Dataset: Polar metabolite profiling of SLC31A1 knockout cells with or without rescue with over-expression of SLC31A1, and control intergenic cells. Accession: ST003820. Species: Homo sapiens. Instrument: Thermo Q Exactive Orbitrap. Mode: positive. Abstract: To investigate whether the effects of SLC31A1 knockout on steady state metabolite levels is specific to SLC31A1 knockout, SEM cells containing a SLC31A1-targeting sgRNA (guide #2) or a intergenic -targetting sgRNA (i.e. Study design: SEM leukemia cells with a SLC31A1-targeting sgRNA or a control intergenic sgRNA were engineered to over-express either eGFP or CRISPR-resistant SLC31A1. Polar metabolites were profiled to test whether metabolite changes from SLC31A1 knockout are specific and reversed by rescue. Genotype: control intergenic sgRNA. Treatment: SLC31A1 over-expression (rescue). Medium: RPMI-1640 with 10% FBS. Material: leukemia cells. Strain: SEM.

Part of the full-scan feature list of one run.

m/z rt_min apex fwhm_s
87.398 1.73 3.4e6 21
820.622 1.73 3.2e6 17
81.394 1.73 2.8e6 21
804.555 1.73 2.7e6 16
722.509 1.73 2.4e6 17
504.218 1.73 2.4e6 19
81.393 1.73 2.1e6 21
678.507 1.73 2.0e6 16
818.606 1.73 1.9e6 17
84.285 1.73 1.9e6 19
754.572 1.73 1.7e6 30
754.538 1.73 1.4e6 16
89.842 1.73 1.4e6 16
84.283 1.73 1.3e6 19
760.657 1.73 1.3e6 21
730.574 1.73 1.3e6 25
799.641 1.73 1.2e6 16
378.249 1.73 1.2e6 16
81.506 1.73 1.2e6 16
676.548 1.73 1.2e6 16
691.547 1.73 1.1e6 13
814.560 1.73 1.0e6 14
507.271 1.73 9.9e5 21
418.244 1.73 9.5e5 13
92.733 1.73 8.8e5 14
764.560 1.73 8.5e5 14
385.197 1.73 8.3e5 91
90.065 1.73 7.1e5 17
84.395 1.73 6.9e5 8
78.504 1.73 6.8e5 13
716.560 1.75 3.3e6 19
426.241 1.75 3.1e6 21
590.427 1.75 3.0e6 13
720.554 1.75 2.6e6 22
678.478 1.75 2.5e6 14
87.511 1.75 1.9e6 21
87.509 1.75 1.6e6 21
764.524 1.75 1.3e6 21
502.374 1.75 1.2e6 13
802.631 1.75 1.2e6 27
